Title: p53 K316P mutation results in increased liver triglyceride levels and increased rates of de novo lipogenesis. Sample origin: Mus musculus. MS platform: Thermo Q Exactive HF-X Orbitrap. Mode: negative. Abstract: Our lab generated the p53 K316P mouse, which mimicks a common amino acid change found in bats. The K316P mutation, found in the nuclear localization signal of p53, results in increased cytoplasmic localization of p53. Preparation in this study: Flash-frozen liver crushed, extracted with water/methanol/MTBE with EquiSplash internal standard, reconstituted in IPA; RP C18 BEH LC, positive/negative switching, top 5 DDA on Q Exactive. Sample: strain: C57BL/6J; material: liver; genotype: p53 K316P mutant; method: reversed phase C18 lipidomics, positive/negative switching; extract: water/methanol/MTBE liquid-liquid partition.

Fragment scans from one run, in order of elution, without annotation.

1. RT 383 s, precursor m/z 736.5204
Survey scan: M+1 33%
> 185.7802 [473]
> 217.1590 [752]
> 217.1822 [983]
> 348.8573 [600]
> 627.6192 [580]
> 736.5256 [1000]

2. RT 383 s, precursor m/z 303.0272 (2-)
> 50.7485 [107]
> 59.6515 [112]
> 60.7023 [138]
> 152.9550 [103]
> 164.3671 [108]
> 204.9925 [125]
> 212.9391 [126]
> 216.9893 [250]
> 217.1638 [552]
> 257.0218 [1000]
> 262.9942 [149]
> 266.2993 [118]
> 282.9823 [512]

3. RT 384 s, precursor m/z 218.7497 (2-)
> 50.4884 [131]
> 56.6369 [132]
> 58.3077 [115]
> 60.8717 [238]
> 61.7968 [116]
> 61.8824 [136]
> 66.8672 [114]
> 70.6734 [134]
> 106.6375 [130]
> 122.5369 [132]
> 132.9894 [225]
> 147.6226 [131]
> 170.9866 [499]
> 178.9921 [592]
> 190.9895 [213]
> 198.9813 [582]
> 198.9987 [457]
> 215.2655 [1000]

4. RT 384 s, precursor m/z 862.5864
> 60.9837 [1000]
> 60.9866 [600]
> 121.9059 [572]
> 213.0132 [992]
> 254.7114 [565]
> 275.8820 [626]
> 300.9786 [542]
> 511.0063 [738]
> 632.9872 [582]
> 819.3065 [656]

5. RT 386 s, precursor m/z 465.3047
> 60.9879 [183]
> 91.0228 [86]
> 92.0462 [83]
> 96.9589 [1000]
> 167.1850 [105]
> 221.7728 [94]
> 302.1899 [182]
> 410.1787 [100]
> 465.3020 [728]

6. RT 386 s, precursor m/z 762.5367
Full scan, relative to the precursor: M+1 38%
> 60.9852 [1000]
> 91.0120 [406]
> 153.9693 [356]
> 703.1216 [462]

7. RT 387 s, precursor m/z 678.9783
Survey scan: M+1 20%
> 144.8669 [172]
> 166.9917 [1000]
> 302.1907 [328]
> 314.9860 [305]
> 337.0160 [259]
> 424.1582 [193]

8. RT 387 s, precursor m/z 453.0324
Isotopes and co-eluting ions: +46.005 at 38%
> 78.0946 [65]
> 139.1191 [71]
> 143.0103 [226]
> 213.0144 [451]
> 239.0100 [87]
> 453.0348 [1000]

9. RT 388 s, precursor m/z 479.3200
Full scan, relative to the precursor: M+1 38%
> 60.9940 [143]
> 75.0777 [71]
> 96.9589 [1000]
> 302.2444 [90]
> 364.7423 [79]
> 479.3188 [650]

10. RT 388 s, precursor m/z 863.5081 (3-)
> 435.0212 [1000]

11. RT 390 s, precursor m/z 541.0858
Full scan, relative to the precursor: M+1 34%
> 213.0139 [865]
> 278.2888 [71]
> 389.2208 [77]
> 497.0952 [1000]

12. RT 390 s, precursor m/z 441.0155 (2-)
> 52.8347 [38]
> 53.4697 [40]
> 55.8389 [44]
> 59.4835 [43]
> 60.9861 [55]
> 84.8048 [41]
> 96.9591 [62]
> 122.6557 [47]
> 138.3094 [41]
> 166.8402 [43]
> 215.6631 [54]
> 215.7034 [75]
> 240.7119 [42]
> 240.9394 [40]
> 302.2364 [101]
> 441.0164 [1000]

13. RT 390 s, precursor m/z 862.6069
> 213.0147 [992]
> 218.9624 [1000]

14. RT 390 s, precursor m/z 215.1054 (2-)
> 60.6343 [214]
> 61.6905 [136]
> 65.3282 [130]
> 67.1019 [132]
> 67.1988 [135]
> 73.2909 [133]
> 122.8932 [498]
> 125.8723 [613]
> 128.9948 [324]
> 157.8621 [176]
> 166.9916 [612]
> 170.0360 [146]
> 174.9998 [171]
> 186.8969 [461]
> 194.9870 [1000]
> 195.0056 [267]
> 218.9418 [382]

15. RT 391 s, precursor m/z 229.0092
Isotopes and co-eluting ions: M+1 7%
> 229.0091 [1000]

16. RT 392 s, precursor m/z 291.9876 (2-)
> 216.6685 [59]
> 216.6938 [42]
> 228.0250 [1000]
> 291.9873 [933]

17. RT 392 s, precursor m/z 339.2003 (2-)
> 60.7386 [16]
> 60.7419 [25]
> 64.8390 [18]
> 104.6147 [19]
> 107.6870 [22]
> 169.0277 [19]
> 183.0115 [76]
> 216.5152 [110]
> 278.9873 [31]
> 290.9877 [33]
> 298.9936 [28]
> 318.9809 [39]
> 339.1997 [1000]

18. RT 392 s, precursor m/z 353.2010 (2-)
> 60.8649 [106]
> 65.7640 [59]
> 69.1436 [43]
> 96.9591 [368]
> 110.7495 [49]
> 129.9749 [46]
> 143.4472 [46]
> 147.9558 [47]
> 215.3224 [297]
> 266.9844 [88]
> 312.9906 [60]
> 351.4231 [53]
> 353.2005 [1000]

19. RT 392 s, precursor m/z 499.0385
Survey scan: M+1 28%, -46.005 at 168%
> 66.8976 [127]
> 68.9529 [145]
> 93.9156 [125]
> 108.0188 [124]
> 137.9793 [149]
> 172.8327 [132]
> 179.2060 [129]
> 213.0133 [221]
> 315.7123 [126]
> 453.0304 [1000]

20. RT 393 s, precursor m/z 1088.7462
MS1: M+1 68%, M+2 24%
> 143.1182 [464]
> 155.0819 [522]
> 165.9828 [278]
> 186.1236 [284]
> 197.1294 [1000]
> 245.0152 [243]
> 256.2036 [473]
> 302.1912 [695]
> 667.1083 [236]
> 705.1611 [252]
> 893.6187 [386]
> 963.7552 [236]
> 1088.7406 [366]

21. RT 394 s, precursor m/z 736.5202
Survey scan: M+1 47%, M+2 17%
> 60.9830 [86]
> 60.9863 [74]
> 118.0814 [42]
> 180.0877 [46]
> 333.9642 [57]
> 630.7469 [52]
> 736.5196 [1000]

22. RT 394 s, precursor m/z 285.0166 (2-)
> 60.9862 [120]
> 60.9891 [90]
> 70.4167 [68]
> 113.3759 [62]
> 130.6148 [62]
> 144.0116 [60]
> 147.1054 [70]
> 168.3149 [60]
> 216.9883 [110]
> 224.9979 [81]
> 236.2242 [60]
> 244.9842 [194]
> 257.0217 [1000]
> 263.0797 [76]
> 264.9880 [349]

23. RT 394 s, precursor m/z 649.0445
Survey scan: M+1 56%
> 60.9833 [227]
> 232.0005 [165]
> 306.7976 [165]
> 435.0161 [249]
> 649.0436 [1000]

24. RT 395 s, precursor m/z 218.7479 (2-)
> 53.4596 [230]
> 60.9868 [505]
> 60.9899 [267]
> 70.8459 [253]
> 71.8193 [207]
> 104.8913 [206]
> 107.2845 [212]
> 108.9900 [259]
> 117.4323 [237]
> 132.9900 [577]
> 154.9923 [624]
> 170.9868 [561]
> 178.9921 [625]
> 190.9922 [544]
> 198.9820 [1000]
> 198.9998 [963]

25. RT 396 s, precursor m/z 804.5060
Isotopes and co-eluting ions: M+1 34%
> 60.9850 [983]
> 67.9235 [418]
> 200.1572 [454]
> 296.2952 [465]
> 302.2337 [1000]
> 491.5967 [546]
> 703.2575 [497]
> 740.3892 [474]

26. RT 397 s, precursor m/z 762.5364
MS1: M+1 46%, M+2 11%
> 60.9852 [675]
> 180.1498 [264]
> 271.8617 [238]
> 534.7993 [256]
> 535.0166 [278]
> 702.9198 [258]
> 762.5345 [1000]

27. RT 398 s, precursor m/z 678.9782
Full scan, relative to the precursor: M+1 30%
> 60.8254 [300]
> 61.1662 [156]
> 108.5342 [137]
> 135.2215 [150]
> 166.9916 [1000]
> 215.6118 [754]
> 230.5963 [162]
> 302.9132 [172]
> 334.0058 [148]
> 345.6329 [139]

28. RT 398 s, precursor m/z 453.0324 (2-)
> 52.7733 [61]
> 60.7027 [93]
> 69.2809 [67]
> 69.9587 [67]
> 79.9268 [66]
> 108.0511 [59]
> 143.0104 [255]
> 213.0143 [574]
> 217.1720 [255]
> 239.0109 [94]
> 453.0342 [1000]

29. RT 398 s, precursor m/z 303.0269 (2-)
> 51.4246 [123]
> 59.6401 [107]
> 63.6383 [113]
> 63.8125 [110]
> 66.6400 [112]
> 75.4280 [128]
> 82.2957 [107]
> 98.0609 [104]
> 130.3043 [118]
> 145.8155 [109]
> 154.9911 [120]
> 216.9893 [279]
> 217.1515 [348]
> 232.6929 [122]
> 254.9877 [150]
> 257.0218 [1000]
> 262.9938 [144]
> 282.9813 [346]

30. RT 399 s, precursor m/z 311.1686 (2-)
> 59.8415 [10]
> 92.9188 [12]
> 105.0737 [11]
> 183.0114 [95]
> 218.9471 [31]
> 225.1695 [12]
> 250.9932 [16]
> 290.9845 [62]
> 298.3898 [12]
> 300.7388 [13]
> 311.1688 [1000]

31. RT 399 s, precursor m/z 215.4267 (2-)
> 51.3967 [124]
> 51.8497 [163]
> 51.9029 [136]
> 60.9423 [257]
> 71.4100 [146]
> 92.9943 [128]
> 94.6698 [140]
> 97.6690 [140]
> 116.9947 [167]
> 122.8930 [355]
> 125.8722 [633]
> 128.9944 [224]
> 157.8624 [302]
> 166.9918 [395]
> 186.8966 [229]
> 194.9874 [1000]
> 195.0058 [283]

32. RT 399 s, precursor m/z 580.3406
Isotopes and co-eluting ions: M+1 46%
> 60.9402 [351]
> 91.0990 [193]
> 192.1822 [164]
> 214.9343 [1000]
> 214.9603 [564]
> 220.1453 [289]
> 221.1542 [335]
> 367.0338 [459]
> 391.1698 [245]
> 415.1559 [177]
> 465.0003 [218]
> 580.3366 [592]

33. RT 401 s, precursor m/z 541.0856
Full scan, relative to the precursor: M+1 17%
> 60.9891 [133]
> 72.9013 [94]
> 195.0231 [140]
> 213.0140 [825]
> 215.0602 [104]
> 215.0934 [191]
> 215.1078 [239]
> 216.8672 [88]
> 232.1061 [80]
> 293.9812 [80]
> 302.2376 [186]
> 497.0966 [1000]

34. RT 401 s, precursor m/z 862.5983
> 213.0141 [1000]
> 825.0493 [441]

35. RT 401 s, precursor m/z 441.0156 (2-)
> 52.5853 [36]
> 60.6364 [45]
> 96.9591 [82]
> 135.2531 [47]
> 194.2420 [42]
> 209.0508 [41]
> 218.9619 [104]
> 230.4331 [36]
> 289.4352 [38]
> 324.5360 [44]
> 414.4882 [41]
> 441.0156 [1000]

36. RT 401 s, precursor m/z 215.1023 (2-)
> 52.3638 [150]
> 60.6353 [222]
> 77.9894 [147]
> 81.3119 [184]
> 81.6071 [161]
> 122.8928 [489]
> 125.8722 [561]
> 128.4269 [171]
> 128.9939 [248]
> 148.2311 [218]
> 153.1252 [203]
> 166.9917 [602]
> 168.2435 [176]
> 186.8967 [382]
> 194.9864 [1000]
> 195.0055 [331]
> 218.9360 [447]
> 218.9579 [185]

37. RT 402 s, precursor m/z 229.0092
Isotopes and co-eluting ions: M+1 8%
> 229.0091 [1000]

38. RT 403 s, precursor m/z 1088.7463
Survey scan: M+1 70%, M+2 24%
> 125.9610 [255]
> 143.1181 [424]
> 155.0813 [446]
> 186.1242 [375]
> 197.1290 [1000]
> 256.2038 [291]
> 887.3058 [238]
> 1088.7500 [386]

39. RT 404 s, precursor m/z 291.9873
> 215.3017 [86]
> 215.3280 [70]
> 228.0248 [929]
> 291.9874 [1000]

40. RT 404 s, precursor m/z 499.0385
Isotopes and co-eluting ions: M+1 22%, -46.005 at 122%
> 81.9853 [129]
> 208.0355 [122]
> 212.8917 [116]
> 213.0142 [160]
> 232.2697 [143]
> 282.8718 [129]
> 397.3832 [120]
> 453.0323 [1000]

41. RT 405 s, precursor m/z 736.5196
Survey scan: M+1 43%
> 60.9879 [1000]
> 122.9492 [549]
> 260.7594 [568]
> 302.2324 [974]
> 574.3505 [546]

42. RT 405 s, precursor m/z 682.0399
> 179.8336 [346]
> 282.7591 [366]
> 427.0524 [402]
> 453.0349 [1000]
> 668.3301 [444]
> 682.0386 [402]

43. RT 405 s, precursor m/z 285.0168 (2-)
> 60.6885 [90]
> 104.5805 [60]
> 172.9343 [79]
> 179.0361 [73]
> 179.7845 [68]
> 216.9890 [192]
> 217.4308 [133]
> 217.4527 [170]
> 244.9826 [154]
> 257.0219 [1000]
> 264.9883 [310]

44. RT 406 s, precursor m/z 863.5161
> 60.9851 [784]
> 213.0146 [1000]
> 394.1395 [385]
> 462.8102 [480]
> 703.3227 [582]
> 775.1328 [578]

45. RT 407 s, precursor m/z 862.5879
> 60.9908 [746]
> 64.0105 [340]
> 213.0144 [1000]
> 257.3117 [353]
> 302.1882 [737]
> 475.0493 [348]
> 777.3434 [390]

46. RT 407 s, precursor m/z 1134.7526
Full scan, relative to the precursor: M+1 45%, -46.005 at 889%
> 178.8447 [413]
> 223.0999 [372]
> 256.9498 [406]
> 302.2365 [1000]
> 417.0432 [439]
> 493.8887 [352]
> 589.3691 [410]
> 679.7512 [391]
> 705.7353 [469]
> 922.5512 [375]
> 1062.1360 [435]

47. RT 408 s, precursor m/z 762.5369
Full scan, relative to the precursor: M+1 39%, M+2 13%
> 60.9876 [711]
> 90.1033 [331]
> 104.9152 [354]
> 160.1980 [398]
> 422.9860 [418]
> 467.4117 [377]
> 642.8283 [415]
> 762.5289 [1000]

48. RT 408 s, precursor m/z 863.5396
> 60.9874 [872]
> 60.9904 [484]
> 65.8992 [482]
> 106.9796 [468]
> 107.1452 [395]
> 213.0139 [1000]
> 263.8293 [414]
> 686.7545 [435]

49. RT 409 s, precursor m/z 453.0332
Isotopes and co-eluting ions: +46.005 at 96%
> 60.9872 [114]
> 60.9900 [54]
> 143.0107 [204]
> 165.8451 [51]
> 173.0756 [60]
> 213.0138 [476]
> 302.2334 [119]
> 453.0343 [1000]

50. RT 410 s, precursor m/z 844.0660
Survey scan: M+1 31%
> 60.0754 [413]
> 60.9918 [1000]
> 302.2394 [716]
> 422.8396 [406]

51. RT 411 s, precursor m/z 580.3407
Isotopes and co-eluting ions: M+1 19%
> 56.9311 [472]
> 88.0105 [379]
> 103.9644 [382]
> 203.8348 [371]
> 240.1692 [458]
> 367.0340 [753]
> 391.1720 [682]
> 580.3411 [1000]

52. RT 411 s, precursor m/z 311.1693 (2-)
> 52.8270 [9]
> 54.8526 [12]
> 60.6345 [15]
> 61.6370 [11]
> 70.1051 [10]
> 81.5764 [10]
> 117.5544 [13]
> 183.0115 [93]
> 184.0195 [19]
> 218.9592 [32]
> 250.9943 [14]
> 290.9834 [80]
> 299.1282 [15]
> 311.1693 [1000]

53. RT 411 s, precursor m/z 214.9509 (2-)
> 60.6342 [203]
> 61.5655 [165]
> 122.8933 [534]
> 125.8723 [316]
> 128.9948 [437]
> 153.1279 [229]
> 157.8623 [211]
> 160.4947 [161]
> 166.9918 [646]
> 175.4054 [202]
> 181.6022 [178]
> 182.1268 [172]
> 186.8969 [338]
> 194.9884 [1000]
> 195.0060 [294]
> 218.9434 [458]

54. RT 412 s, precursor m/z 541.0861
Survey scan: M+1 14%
> 60.9881 [152]
> 74.0296 [54]
> 141.1394 [61]
> 195.0219 [93]
> 203.1797 [66]
> 213.0144 [719]
> 228.0070 [58]
> 302.1927 [130]
> 381.1888 [68]
> 389.3655 [64]
> 424.1533 [75]
> 476.2617 [67]
> 497.0959 [1000]

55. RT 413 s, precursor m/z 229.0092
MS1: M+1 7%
> 229.0092 [1000]

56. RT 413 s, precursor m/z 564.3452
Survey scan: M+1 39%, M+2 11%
> 60.9234 [109]
> 60.9263 [129]
> 105.9105 [82]
> 183.1900 [81]
> 214.9957 [661]
> 376.2810 [100]
> 564.3435 [1000]

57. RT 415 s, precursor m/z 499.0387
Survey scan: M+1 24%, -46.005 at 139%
> 60.9892 [261]
> 61.9378 [187]
> 64.9400 [151]
> 115.0163 [161]
> 302.1882 [380]
> 453.0327 [1000]
> 460.0440 [201]

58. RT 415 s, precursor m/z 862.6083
> 82.9133 [394]
> 189.7931 [424]
> 213.0142 [1000]
> 267.7882 [438]
> 300.0290 [415]
> 409.3782 [417]
> 484.0881 [486]

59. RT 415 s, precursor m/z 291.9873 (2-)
> 217.3280 [79]
> 228.0249 [1000]
> 291.9871 [906]

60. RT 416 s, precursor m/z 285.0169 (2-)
> 68.9760 [58]
> 86.8598 [63]
> 178.9918 [75]
> 216.9892 [131]
> 217.4303 [123]
> 217.4546 [95]
> 244.9847 [220]
> 257.0213 [1000]
> 258.7486 [57]
> 264.9906 [277]
> 302.1877 [67]

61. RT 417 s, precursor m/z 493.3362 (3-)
> 108.2518 [36]
> 111.9912 [46]
> 148.3237 [37]
> 183.2809 [47]
> 185.4389 [36]
> 203.2185 [38]
> 215.2867 [44]
> 215.3291 [251]
> 215.3558 [53]
> 360.3148 [43]
> 412.9818 [64]
> 432.9810 [73]
> 452.9748 [111]
> 472.9899 [112]
> 493.3360 [1000]
> 586.0576 [40]

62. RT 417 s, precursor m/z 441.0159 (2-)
> 60.6369 [61]
> 62.4981 [42]
> 66.1077 [54]
> 96.9589 [72]
> 218.9434 [108]
> 284.6178 [59]
> 340.0827 [50]
> 396.8488 [48]
> 420.5248 [47]
> 441.0169 [1000]

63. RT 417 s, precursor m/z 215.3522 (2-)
> 59.6150 [141]
> 60.9962 [133]
> 83.0203 [107]
> 97.2290 [116]
> 102.7403 [133]
> 108.1002 [145]
> 110.7002 [108]
> 116.9947 [155]
> 122.8936 [251]
> 125.8723 [593]
> 128.9953 [206]
> 157.8623 [194]
> 166.9921 [637]
> 180.4633 [164]
> 186.8975 [214]
> 189.9364 [138]
> 194.9870 [1000]
> 195.0068 [261]

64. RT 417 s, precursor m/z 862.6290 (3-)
> 2390.8472 [1000]

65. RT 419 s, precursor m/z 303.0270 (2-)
> 53.7288 [94]
> 53.8347 [120]
> 60.7008 [241]
> 67.0136 [106]
> 68.9012 [102]
> 73.3633 [106]
> 83.8908 [118]
> 171.5426 [95]
> 199.2525 [107]
> 216.9883 [216]
> 217.1500 [260]
> 217.1742 [218]
> 239.1160 [118]
> 242.9869 [159]
> 257.0222 [1000]
> 262.9926 [139]
> 282.9821 [344]

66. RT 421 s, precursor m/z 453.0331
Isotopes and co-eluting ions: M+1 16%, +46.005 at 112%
> 56.9433 [61]
> 60.9867 [99]
> 60.9897 [100]
> 62.0631 [70]
> 143.0109 [241]
> 213.0141 [516]
> 302.1763 [78]
> 411.1422 [83]
> 453.0356 [1000]

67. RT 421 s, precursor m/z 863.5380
> 67.9140 [373]
> 107.0144 [334]
> 111.0442 [343]
> 112.0126 [342]
> 213.0142 [1000]
> 218.9311 [839]
> 405.2216 [394]
> 764.3402 [425]

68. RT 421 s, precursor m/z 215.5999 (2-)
> 59.8920 [188]
> 60.6350 [235]
> 61.6822 [222]
> 62.8248 [213]
> 77.5733 [179]
> 100.3009 [176]
> 122.8932 [222]
> 125.8728 [1000]
> 128.9940 [260]
> 157.8620 [387]
> 161.4588 [202]
> 166.9915 [574]
> 194.9873 [841]
> 195.0045 [190]
> 207.0508 [178]
> 218.9215 [477]

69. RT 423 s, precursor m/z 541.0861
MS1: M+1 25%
> 54.0384 [65]
> 71.9389 [72]
> 91.9181 [61]
> 142.0154 [67]
> 195.0220 [129]
> 213.0142 [749]
> 257.0044 [77]
> 380.4658 [66]
> 497.0953 [1000]

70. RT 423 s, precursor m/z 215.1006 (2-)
> 58.7693 [154]
> 60.7085 [255]
> 91.2191 [125]
> 96.1539 [124]
> 120.3902 [125]
> 122.8933 [328]
> 125.8721 [459]
> 128.9940 [265]
> 143.3885 [150]
> 156.6394 [156]
> 157.8625 [174]
> 166.9915 [535]
> 186.8967 [252]
> 194.9867 [1000]
> 195.0053 [294]
> 210.8710 [132]
> 217.0431 [505]

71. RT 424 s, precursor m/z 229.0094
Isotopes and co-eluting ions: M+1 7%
> 229.0094 [1000]

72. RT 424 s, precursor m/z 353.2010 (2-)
> 60.7395 [81]
> 60.7428 [56]
> 82.2472 [48]
> 96.9589 [330]
> 102.9481 [53]
> 104.3979 [45]
> 146.2464 [51]
> 216.5119 [170]
> 332.9773 [66]
> 353.2014 [1000]

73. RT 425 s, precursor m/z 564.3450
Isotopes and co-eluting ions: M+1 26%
> 60.9238 [287]
> 60.9270 [229]
> 214.9880 [1000]
> 215.0140 [517]
> 564.3462 [636]

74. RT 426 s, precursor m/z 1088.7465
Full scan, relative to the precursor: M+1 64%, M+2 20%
> 114.0201 [202]
> 115.0861 [232]
> 143.1177 [423]
> 155.0819 [627]
> 177.1932 [239]
> 186.1231 [405]
> 197.1290 [1000]
> 222.9403 [198]
> 255.9371 [229]
> 256.2029 [412]
> 510.5652 [223]
> 836.8870 [266]
> 942.7642 [282]
